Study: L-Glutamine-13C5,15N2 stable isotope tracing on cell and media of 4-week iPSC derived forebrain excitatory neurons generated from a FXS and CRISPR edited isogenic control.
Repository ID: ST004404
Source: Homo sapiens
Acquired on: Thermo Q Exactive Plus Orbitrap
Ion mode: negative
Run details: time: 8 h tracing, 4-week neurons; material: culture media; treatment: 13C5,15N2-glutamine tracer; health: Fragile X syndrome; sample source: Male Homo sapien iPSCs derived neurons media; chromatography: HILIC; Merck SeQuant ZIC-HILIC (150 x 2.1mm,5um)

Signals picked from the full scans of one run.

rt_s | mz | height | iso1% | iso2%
850 | 207.052 | 1.3e5 | - | -
850 | 190.081 | 1.2e5 | - | -
850 | 197.046 | 1.2e5 | - | -
850 | 209.068 | 1.2e5 | - | -
854 | 117.020 | 4.3e5 | - | -
864 | 117.020 | 3.8e5 | - | -
870 | 103.039 | 1.2e5 | - | -
889 | 90.970 | 2.5e5 | - | -
897 | 111.019 | 9.6e5 | - | -
897 | 149.046 | 9.6e5 | - | -
897 | 137.035 | 9.0e5 | - | -
897 | 86.023 | 8.5e5 | - | -
897 | 173.046 | 7.9e5 | - | -
897 | 97.039 | 7.9e5 | - | -
897 | 152.046 | 7.4e5 | - | -
897 | 164.046 | 7.4e5 | - | -
897 | 111.055 | 6.4e5 | - | -
897 | 138.030 | 6.3e5 | - | -
897 | 123.019 | 6.0e5 | - | -
897 | 139.050 | 6.0e5 | - | -
897 | 113.035 | 5.9e5 | - | -
897 | 96.008 | 5.8e5 | - | -
897 | 166.061 | 5.8e5 | - | -
897 | 138.066 | 5.8e5 | - | -
897 | 150.030 | 5.8e5 | - | -
897 | 140.046 | 5.3e5 | - | -
897 | 114.019 | 5.2e5 | - | -
897 | 120.019 | 5.2e5 | - | -
897 | 117.020 | 4.9e5 | - | -
897 | 174.067 | 4.5e5 | - | -
897 | 135.030 | 4.5e5 | - | -
897 | 76.003 | 4.1e5 | - | -
897 | 193.073 | 4.0e5 | - | -
897 | 134.071 | 4.0e5 | - | -
897 | 127.050 | 4.0e5 | - | -
897 | 98.035 | 3.9e5 | - | -
897 | 135.019 | 3.8e5 | - | -
897 | 137.046 | 3.7e5 | - | -
897 | 132.019 | 3.6e5 | - | -
897 | 96.055 | 3.3e5 | - | -
897 | 76.987 | 3.3e5 | - | -
897 | 79.029 | 3.2e5 | - | -
897 | 177.041 | 3.1e5 | - | -
897 | 118.004 | 2.9e5 | - | -
897 | 141.030 | 2.8e5 | - | -
897 | 162.078 | 2.7e5 | - | -
897 | 190.062 | 2.6e5 | - | -
897 | 191.093 | 2.5e5 | - | -
897 | 165.041 | 2.4e5 | - | -
897 | 155.045 | 2.4e5 | - | -
897 | 126.030 | 2.3e5 | - | -
897 | 168.041 | 2.2e5 | - | -
897 | 123.030 | 2.2e5 | - | -
897 | 153.030 | 2.2e5 | - | -
897 | 207.088 | 2.1e5 | - | -
897 | 180.077 | 2.1e5 | - | -
897 | 97.003 | 2.1e5 | - | -
897 | 74.992 | 2.0e5 | - | -
897 | 94.040 | 2.0e5 | - | -
897 | 182.056 | 1.9e5 | - | -
897 | 178.073 | 1.9e5 | - | -
897 | 112.003 | 1.8e5 | - | -
897 | 129.030 | 1.7e5 | - | -
897 | 192.077 | 1.7e5 | - | -
897 | 124.014 | 1.6e5 | - | -
897 | 119.035 | 1.6e5 | - | -
897 | 167.045 | 1.5e5 | - | -
897 | 168.077 | 1.4e5 | - | -
897 | 164.057 | 1.4e5 | - | -
897 | 187.073 | 1.4e5 | - | -
897 | 139.014 | 1.4e5 | - | -
897 | 201.089 | 1.3e5 | - | -
897 | 127.014 | 1.3e5 | - | -
897 | 239.140 | 1.2e5 | - | -
899 | 177.078 | 6.7e5 | - | -
899 | 154.061 | 3.1e5 | - | -
899 | 133.059 | 2.7e5 | - | -
900 | 119.024 | 9.4e5 | - | -
900 | 186.078 | 9.0e5 | - | -
900 | 160.051 | 8.9e5 | - | -
900 | 220.101 | 7.6e5 | - | -
900 | 172.062 | 7.3e5 | - | -
900 | 116.024 | 6.9e5 | - | -
900 | 144.056 | 6.6e5 | - | -
900 | 216.089 | 5.6e5 | - | -
900 | 205.073 | 4.7e5 | - | -
900 | 188.057 | 4.7e5 | - | -
900 | 89.013 | 4.3e5 | - | -
900 | 166.054 | 4.2e5 | - | -
900 | 158.035 | 3.9e5 | - | -
900 | 217.073 | 3.7e5 | - | -
900 | 213.089 | 3.3e5 | - | -
900 | 226.073 | 3.2e5 | 2 | -
900 | 156.056 | 3.2e5 | - | -
900 | 149.035 | 3.1e5 | - | -
900 | 172.051 | 3.0e5 | - | -
900 | 255.100 | 2.9e5 | - | -
900 | 185.046 | 2.7e5 | - | -
900 | 243.100 | 2.7e5 | - | -
900 | 164.082 | 2.7e5 | - | -
